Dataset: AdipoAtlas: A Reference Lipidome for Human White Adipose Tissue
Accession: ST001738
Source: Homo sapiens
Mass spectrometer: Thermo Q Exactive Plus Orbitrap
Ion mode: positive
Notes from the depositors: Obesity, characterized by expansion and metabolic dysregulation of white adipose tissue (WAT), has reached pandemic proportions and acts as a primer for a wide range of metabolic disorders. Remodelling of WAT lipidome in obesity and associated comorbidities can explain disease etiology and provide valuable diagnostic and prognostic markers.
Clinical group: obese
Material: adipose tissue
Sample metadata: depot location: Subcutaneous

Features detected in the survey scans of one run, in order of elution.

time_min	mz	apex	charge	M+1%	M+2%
1.15	251.164	6.4e5	-	-	-
1.15	273.167	6.1e5	-	-	-
1.15	179.107	6.0e5	-	-	-
1.16	114.092	2.6e6	1	9	-
1.16	111.081	1.1e6	-	-	-
1.16	139.075	8.1e5	-	-	-
1.16	211.144	6.3e5	-	-	-
1.16	218.212	5.6e5	-	-	-
1.17	149.071	1.4e6	-	-	-
1.17	205.084	9.0e5	-	-	-
1.17	246.170	8.1e5	-	-	-
1.17	182.030	5.5e5	-	-	-
1.17	213.112	5.3e5	-	-	-
1.18	251.185	3.1e6	1	15	-
1.18	225.149	1.1e6	-	-	-
1.19	233.079	8.1e5	-	-	-
1.19	244.154	5.7e5	-	-	-
1.19	143.107	5.5e5	-	-	-
1.20	391.011	3.6e6	1	17	45
1.20	255.211	1.5e6	1	16	-
1.20	211.133	1.4e6	1	18	-
1.20	229.141	1.3e6	-	-	-
1.20	149.060	1.2e6	-	-	-
1.20	221.074	1.0e6	-	-	-
1.20	193.122	5.7e5	-	-	-
1.20	309.167	5.5e5	-	-	-
1.20	228.168	4.9e5	-	-	-
1.20	173.107	3.2e6	1	12	-
1.20	102.092	2.5e6	-	-	-
1.20	123.081	1.4e6	-	-	-
1.20	109.102	1.3e6	-	-	-
1.20	185.117	1.2e6	-	-	-
1.20	197.117	8.7e5	-	-	-
1.20	127.112	6.0e5	-	-	-
1.20	107.086	5.6e5	-	-	-
1.21	179.064	4.3e6	1	12	5
1.21	169.122	8.0e5	-	-	-
1.21	181.122	7.4e5	-	-	-
1.21	207.138	6.0e5	-	-	-
1.21	199.133	5.3e5	-	-	-
1.22	227.164	3.2e6	-	-	-
1.22	209.154	1.6e6	1	16	-
1.22	155.107	1.3e6	-	-	-
1.22	257.211	9.5e5	-	-	-
1.22	214.084	8.3e5	-	-	-
1.22	211.097	7.6e5	-	-	-
1.22	121.101	7.3e5	-	-	-
1.22	237.149	4.7e5	-	-	-
1.23	118.065	2.3e6	-	-	-
1.24	214.095	6.8e5	-	-	-
1.24	195.138	6.0e5	-	-	-
1.25	251.164	6.4e5	-	-	-
1.25	198.149	5.4e5	-	-	-
1.26	238.178	8.5e5	-	-	-
1.27	232.154	9.0e5	-	-	-
1.27	121.065	9.0e5	-	-	-
1.27	309.227	7.0e5	-	-	-
1.27	200.165	6.8e5	-	-	-
1.27	211.054	2.9e6	1	10	5
1.27	291.236	2.1e6	1	18	-
1.27	145.122	1.7e6	-	-	-
1.27	225.160	9.7e5	-	-	-
1.27	151.112	7.9e5	-	-	-
1.27	165.102	6.6e5	-	-	-
1.28	183.102	3.1e6	-	-	-
1.28	200.128	1.6e6	-	-	-
1.28	187.065	1.0e6	-	-	-
1.29	133.086	2.6e6	1	7	-
1.29	216.196	2.1e6	1	14	-
1.29	227.128	1.1e6	-	-	-
1.29	179.027	1.0e6	-	-	-
1.29	219.174	9.3e5	1	17	-
1.29	139.112	7.4e5	-	-	-
1.29	213.149	6.0e5	-	-	-
1.30	252.217	2.7e6	1	14	-
1.30	266.173	1.0e6	1	17	-
1.30	289.249	7.5e5	-	-	-
1.30	247.051	4.9e5	-	-	-
1.31	329.086	1.2e6	-	-	-
1.32	171.149	8.6e5	-	-	-
1.33	214.084	8.3e5	-	-	-
1.34	244.191	4.0e6	1	15	-
1.34	226.180	3.8e6	1	15	-
1.34	328.018	5.7e5	-	-	-
1.35	225.069	5.1e6	1	12	6
1.37	194.067	1.0e6	-	-	-
1.38	342.080	6.4e5	1	20	-
1.40	164.040	1.6e6	1	13	-
1.40	197.038	1.3e6	-	-	-
1.40	236.162	1.1e6	-	-	-
1.40	306.243	6.7e5	-	-	-
1.40	308.028	1.9e6	1	15	48
1.40	471.073	1.5e6	1	24	59
1.41	214.180	4.7e6	-	-	-
1.41	295.217	2.2e6	-	-	-
1.41	205.085	5.0e5	-	-	-
1.41	197.154	4.8e5	-	-	-
1.42	267.001	1.2e6	1	11	44
1.42	259.238	5.2e5	-	-	-
1.43	214.085	6.7e5	-	-	-
1.45	239.085	2.9e6	1	13	-
1.45	215.184	6.8e5	-	-	-
1.45	277.128	6.5e5	1	15	-
1.45	296.220	5.4e5	-	-	-
1.46	246.243	6.1e5	-	-	-
1.49	441.788	1.2e6	1	18	-
1.49	294.861	5.5e5	3	57	-
1.50	251.162	6.7e5	1	13	-
1.51	261.110	6.6e5	-	-	-
1.52	163.075	1.8e6	-	-	-
1.52	223.097	9.0e5	-	-	-
1.53	239.128	1.6e6	1	15	-
1.53	442.290	5.8e5	-	-	-
1.54	219.095	1.1e6	1	14	-
1.54	175.148	7.7e5	-	-	-
1.56	214.085	5.5e5	-	-	-
1.57	125.986	1.5e6	-	-	-
1.58	149.023	2.3e6	1	10	-
1.58	193.159	1.5e6	-	-	-
1.61	299.121	3.3e6	1	19	5
1.62	273.254	3.2e6	1	17	-
1.62	213.102	6.8e5	-	-	-
1.63	211.169	1.5e6	-	-	-
1.63	268.188	4.8e5	1	14	-
1.64	266.152	1.6e6	1	15	-
1.66	251.181	9.5e5	1	9	-
1.68	214.084	6.4e5	-	-	-
1.71	146.980	4.1e6	-	-	-
1.71	271.063	5.2e5	-	-	-
1.74	214.085	6.0e5	-	-	-
1.75	297.106	5.5e5	-	-	-
1.76	235.190	1.7e6	-	-	-
1.77	252.217	7.3e5	1	13	-
1.78	214.084	6.8e5	-	-	-
1.81	355.213	5.7e5	1	24	-
1.84	158.154	7.2e5	-	-	-
1.84	214.084	7.3e5	-	-	-
1.91	100.076	5.0e6	-	-	-
1.92	225.196	2.6e6	-	-	-
1.93	226.123	2.7e6	1	15	-
1.95	240.051	6.2e5	1	12	13
1.97	308.126	9.9e5	-	-	-
1.97	105.954	6.0e5	-	-	-
1.98	103.956	1.3e6	-	-	-
1.99	384.772	7.5e5	1	14	-
2.00	278.233	5.3e5	-	-	-
2.01	418.244	5.3e5	-	-	-
2.03	146.980	4.1e6	-	-	-
2.03	255.157	1.7e6	1	12	-
2.04	233.175	4.1e6	1	13	-
2.04	285.079	1.9e6	1	20	36
2.04	249.206	9.2e5	1	17	-
2.05	322.259	3.3e6	1	17	-
2.05	299.183	1.2e6	1	16	-
2.06	167.013	1.0e6	1	7	-
2.07	249.185	5.9e5	1	20	-
2.10	119.086	1.1e6	-	-	-
2.10	214.084	6.0e5	-	-	-
2.11	372.066	4.8e5	-	-	-
2.12	331.002	1.4e6	1	10	10
2.12	251.000	6.3e5	-	-	-
2.13	327.008	4.9e6	1	9	90
2.13	374.063	5.0e5	1	15	40
2.16	343.296	1.9e6	1	22	-
2.16	365.278	1.0e6	1	22	-
2.16	339.154	8.8e5	1	19	-
2.16	210.058	8.7e5	-	-	-
2.18	214.084	6.0e5	-	-	-
2.22	119.086	2.9e6	-	-	-
2.22	103.956	1.0e6	-	-	-
2.23	214.084	6.9e5	-	-	-
2.23	135.080	8.9e5	-	-	-
2.26	103.956	9.5e5	-	-	-
2.28	135.080	1.2e6	-	-	-
2.28	172.170	9.6e5	1	14	-
2.29	119.086	4.9e6	-	-	-
2.29	146.980	3.5e6	-	-	-
2.29	274.274	1.8e6	1	21	-
2.29	284.128	5.1e5	1	18	-
2.33	119.086	5.6e6	1	11	-
2.33	250.119	4.3e6	1	13	-
2.33	419.240	5.3e5	1	28	-
2.35	385.237	2.1e6	1	27	-
2.36	120.089	5.6e5	-	-	-
2.37	214.084	7.0e5	-	-	-
2.38	125.986	1.6e6	-	-	-
2.41	281.138	2.0e6	-	-	-
2.41	462.276	1.1e6	1	12	-
2.42	272.258	7.0e5	-	-	-
2.42	591.087	4.7e5	1	21	67
2.43	102.092	2.4e6	-	-	-
2.43	107.086	4.9e5	-	-	-
2.44	135.080	1.7e6	1	12	-
2.44	116.053	1.6e6	-	-	-
2.44	368.035	7.2e5	-	-	-
2.45	437.193	2.9e6	1	28	-
2.46	453.167	1.5e6	1	30	8
2.47	103.956	9.9e5	-	-	-
2.47	256.227	9.6e5	1	24	-
2.47	214.084	8.4e5	-	-	-
